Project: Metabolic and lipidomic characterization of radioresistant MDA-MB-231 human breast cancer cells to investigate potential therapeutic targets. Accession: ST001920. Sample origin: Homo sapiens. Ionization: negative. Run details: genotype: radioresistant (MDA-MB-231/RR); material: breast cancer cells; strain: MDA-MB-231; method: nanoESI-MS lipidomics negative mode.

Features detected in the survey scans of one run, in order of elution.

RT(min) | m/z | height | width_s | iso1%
0.77 | 818.4 | 6.5e3 | 3 | 67
0.77 | 761.2 | 6.3e3 | 19 | 54
0.77 | 748.6 | 6.0e3 | 9 | -
0.77 | 536.0 | 6.0e3 | 11 | -
0.77 | 760.9 | 5.6e3 | 2 | -
0.77 | 1068.3 | 4.5e3 | 5 | -
0.77 | 580.8 | 4.2e3 | 6 | -
0.77 | 719.5 | 4.0e3 | 4 | -
0.77 | 581.0 | 3.8e3 | 18 | -
0.77 | 810.7 | 3.3e3 | 16 | -
0.78 | 790.3 | 5.3e3 | 10 | -
0.78 | 575.8 | 4.3e3 | 4 | -
0.78 | 599.8 | 4.1e3 | 7 | -
0.78 | 606.1 | 3.7e3 | 3 | -
0.78 | 1088.9 | 3.2e3 | 1 | -
0.78 | 720.5 | 3.0e3 | 9 | -
0.78 | 1068.6 | 4.6e3 | 5 | -
0.78 | 550.3 | 4.1e3 | 1 | -
0.78 | 534.2 | 3.5e3 | 6 | -
0.78 | 831.0 | 3.0e3 | 4 | -
0.78 | 622.1 | 2.9e3 | 18 | -
0.78 | 587.1 | 7.0e3 | 3 | -
0.78 | 835.4 | 4.1e3 | 10 | -
0.78 | 835.8 | 4.0e3 | 2 | -
0.78 | 742.5 | 3.0e3 | 5 | -
0.78 | 616.1 | 6.8e3 | 1 | -
0.78 | 615.3 | 3.8e3 | 2 | -
0.78 | 806.1 | 3.5e3 | 3 | -
0.78 | 746.5 | 2.9e3 | 6 | -
0.78 | 666.1 | 6.1e3 | 3 | 60
0.78 | 766.5 | 3.8e3 | 7 | -
0.78 | 591.3 | 3.4e3 | 5 | -
0.78 | 640.2 | 3.3e3 | 5 | -
0.78 | 1043.4 | 3.0e3 | 8 | -
0.78 | 791.5 | 3.0e3 | 5 | -
0.79 | 1064.7 | 4.2e3 | 8 | -
0.79 | 508.8 | 3.8e3 | 6 | -
0.79 | 510.6 | 3.7e3 | 5 | -
0.79 | 537.8 | 3.6e3 | 3 | -
0.79 | 1060.3 | 3.1e3 | 7 | -
0.79 | 550.0 | 5.1e3 | 5 | -
0.79 | 560.0 | 4.6e3 | 12 | -
0.79 | 569.2 | 3.5e3 | 4 | -
0.79 | 874.6 | 2.9e3 | 1 | -
0.79 | 837.4 | 2.9e3 | 1 | -
0.79 | 587.9 | 5.6e3 | 13 | -
0.79 | 607.5 | 4.1e3 | 4 | -
0.79 | 598.1 | 4.0e3 | 9 | -
0.79 | 832.3 | 3.4e3 | 8 | -
0.79 | 1037.5 | 3.0e3 | 1 | 101
0.79 | 534.5 | 5.5e3 | 4 | -
0.79 | 613.2 | 5.4e3 | 13 | -
0.79 | 806.9 | 5.1e3 | 3 | -
0.79 | 551.2 | 4.2e3 | 9 | -
0.79 | 1062.4 | 4.0e3 | 14 | -
0.79 | 804.5 | 3.7e3 | 2 | -
0.79 | 722.5 | 3.3e3 | 6 | -
0.79 | 1030.3 | 2.9e3 | 2 | -
0.79 | 789.4 | 6.8e3 | 16 | -
0.79 | 886.7 | 5.8e3 | 3 | -
0.79 | 863.6 | 4.1e3 | 4 | -
0.79 | 744.6 | 3.8e3 | 5 | -
0.79 | 1069.4 | 3.7e3 | 7 | -
0.79 | 888.7 | 3.6e3 | 4 | 53
0.79 | 1061.9 | 3.0e3 | 10 | -
0.80 | 568.1 | 6.8e3 | 8 | -
0.80 | 578.0 | 6.6e3 | 8 | -
0.80 | 630.4 | 3.1e3 | 2 | -
0.80 | 615.3 | 5.0e3 | 3 | -
0.80 | 721.5 | 3.8e3 | 2 | -
0.80 | 625.9 | 3.7e3 | 6 | -
0.80 | 844.4 | 3.3e3 | 7 | -
0.80 | 759.0 | 3.2e3 | 1 | -
0.80 | 1039.0 | 2.9e3 | 7 | -
0.80 | 656.9 | 2.9e3 | 2 | -
0.80 | 592.0 | 5.8e3 | 6 | -
0.80 | 578.5 | 5.8e3 | 4 | -
0.80 | 539.3 | 5.1e3 | 2 | -
0.80 | 1040.5 | 3.7e3 | 6 | -
0.80 | 1013.5 | 3.1e3 | 4 | -
0.80 | 667.0 | 2.9e3 | 4 | -
0.80 | 606.8 | 6.1e3 | 9 | -
0.80 | 784.0 | 4.8e3 | 8 | -
0.80 | 589.3 | 3.2e3 | 12 | -
0.80 | 804.6 | 2.9e3 | 1 | -
0.81 | 583.4 | 5.8e3 | 7 | -
0.81 | 557.0 | 4.2e3 | 7 | -
0.81 | 805.4 | 4.2e3 | 5 | -
0.81 | 639.9 | 4.0e3 | 6 | 45
0.81 | 766.5 | 3.6e3 | 5 | -
0.81 | 634.2 | 3.3e3 | 15 | -
0.81 | 1065.0 | 3.2e3 | 2 | -
0.81 | 883.5 | 3.0e3 | 1 | -
0.81 | 820.4 | 2.9e3 | 5 | 57
0.81 | 582.3 | 6.6e3 | 11 | -
0.81 | 595.4 | 4.8e3 | 3 | -
0.81 | 831.5 | 3.9e3 | 9 | -
0.81 | 762.1 | 3.6e3 | 12 | -
0.81 | 861.6 | 3.2e3 | 6 | -
0.81 | 722.6 | 3.2e3 | 5 | -
0.81 | 831.7 | 3.1e3 | 1 | -
0.81 | 583.8 | 6.0e3 | 3 | -
0.81 | 597.1 | 4.9e3 | 6 | -
0.81 | 887.6 | 4.7e3 | 3 | -
0.81 | 835.6 | 4.6e3 | 4 | -
0.81 | 757.7 | 3.9e3 | 6 | -
0.81 | 749.5 | 3.4e3 | 11 | -
0.81 | 820.4 | 3.2e3 | 4 | 51
0.81 | 1060.2 | 3.0e3 | 6 | -
0.81 | 761.3 | 6.1e3 | 19 | 56
0.81 | 1064.3 | 3.7e3 | 9 | -
0.81 | 1088.4 | 3.3e3 | 7 | 69
0.81 | 630.4 | 3.5e3 | 20 | -
0.81 | 510.7 | 3.5e3 | 4 | -
0.81 | 1070.4 | 2.9e3 | 3 | 79
0.82 | 582.6 | 6.5e3 | 14 | -
0.82 | 784.8 | 4.6e3 | 2 | -
0.82 | 1063.7 | 3.6e3 | 14 | -
0.82 | 1012.5 | 3.2e3 | 7 | -
0.82 | 569.1 | 2.9e3 | 5 | -
0.82 | 758.1 | 4.6e3 | 11 | -
0.82 | 1039.7 | 3.7e3 | 5 | -
0.82 | 834.5 | 3.7e3 | 3 | -
0.82 | 1040.5 | 4.0e3 | 10 | -
0.82 | 1075.5 | 2.9e3 | 2 | 83
0.82 | 810.3 | 4.8e3 | 6 | -
0.82 | 605.0 | 3.6e3 | 5 | -
0.82 | 774.4 | 3.5e3 | 9 | -
0.82 | 1042.5 | 3.5e3 | 7 | -
0.82 | 836.3 | 3.5e3 | 7 | -
0.82 | 1038.3 | 3.4e3 | 10 | -
0.82 | 617.9 | 3.1e3 | 6 | -
0.82 | 642.5 | 3.1e3 | 2 | -
0.82 | 1087.6 | 3.0e3 | 14 | -
0.82 | 785.1 | 6.9e3 | 12 | -
0.82 | 536.0 | 6.2e3 | 11 | -
0.82 | 666.1 | 6.0e3 | 4 | -
0.82 | 576.1 | 5.0e3 | 16 | 53
0.82 | 600.0 | 4.7e3 | 9 | -
0.83 | 590.2 | 5.8e3 | 16 | -
0.83 | 615.2 | 5.2e3 | 6 | -
0.83 | 580.2 | 4.9e3 | 6 | -
0.83 | 750.6 | 4.1e3 | 14 | 54
0.83 | 1062.4 | 4.1e3 | 10 | -
0.83 | 805.6 | 3.9e3 | 8 | -
0.83 | 750.4 | 3.8e3 | 11 | 58
0.83 | 762.3 | 3.7e3 | 3 | -
0.83 | 721.7 | 3.4e3 | 5 | -
0.83 | 626.2 | 3.2e3 | 4 | -
0.83 | 835.0 | 3.1e3 | 7 | -
0.83 | 693.4 | 3.1e3 | 11 | -
0.83 | 609.9 | 6.4e3 | 3 | -
0.83 | 806.4 | 4.9e3 | 6 | -
0.83 | 589.9 | 4.5e3 | 4 | -
0.83 | 831.7 | 3.8e3 | 9 | -
0.83 | 775.5 | 3.2e3 | 6 | -
0.83 | 642.1 | 3.1e3 | 7 | -
0.83 | 604.1 | 2.9e3 | 1 | -
0.83 | 832.7 | 3.8e3 | 8 | -
0.83 | 596.8 | 3.8e3 | 3 | -
0.83 | 591.0 | 3.6e3 | 2 | -
0.83 | 579.8 | 3.6e3 | 5 | -
0.83 | 511.5 | 3.0e3 | 2 | -
0.84 | 538.9 | 5.9e3 | 7 | -
0.84 | 818.4 | 5.6e3 | 5 | -
0.84 | 552.2 | 5.0e3 | 5 | -
0.84 | 508.8 | 4.7e3 | 1 | -
0.84 | 609.6 | 4.4e3 | 3 | -
0.84 | 588.9 | 3.5e3 | 4 | -
0.84 | 611.4 | 7.0e3 | 11 | -
0.84 | 596.4 | 6.0e3 | 1 | -
0.84 | 616.9 | 4.4e3 | 8 | -
0.84 | 836.6 | 3.8e3 | 2 | 71
0.84 | 624.2 | 3.8e3 | 3 | -
0.84 | 616.9 | 5.0e3 | 11 | -
0.84 | 1038.7 | 4.6e3 | 3 | -
0.84 | 606.0 | 4.0e3 | 8 | -
0.84 | 582.4 | 5.9e3 | 4 | -
0.84 | 1068.7 | 4.2e3 | 3 | 80
0.84 | 557.0 | 4.0e3 | 7 | -
0.84 | 577.2 | 4.0e3 | 9 | -
0.84 | 835.3 | 3.8e3 | 2 | -
0.84 | 864.4 | 3.7e3 | 6 | -
0.84 | 749.6 | 3.3e3 | 3 | -
0.84 | 792.5 | 3.2e3 | 4 | -
0.84 | 790.4 | 5.3e3 | 9 | 39
0.84 | 632.2 | 4.9e3 | 7 | -
0.84 | 819.5 | 4.6e3 | 6 | -
0.84 | 597.5 | 4.2e3 | 2 | -
0.84 | 511.0 | 3.8e3 | 8 | -
0.84 | 830.4 | 3.6e3 | 7 | -
0.84 | 721.5 | 3.4e3 | 3 | -
0.84 | 1059.8 | 2.9e3 | 11 | -
0.85 | 806.4 | 4.5e3 | 7 | -
0.85 | 758.4 | 4.0e3 | 1 | -
0.85 | 765.5 | 3.1e3 | 7 | -
0.85 | 559.0 | 6.8e3 | 7 | -
0.85 | 748.5 | 6.0e3 | 7 | -
0.85 | 632.1 | 4.3e3 | 7 | -
0.85 | 810.0 | 3.7e3 | 12 | -
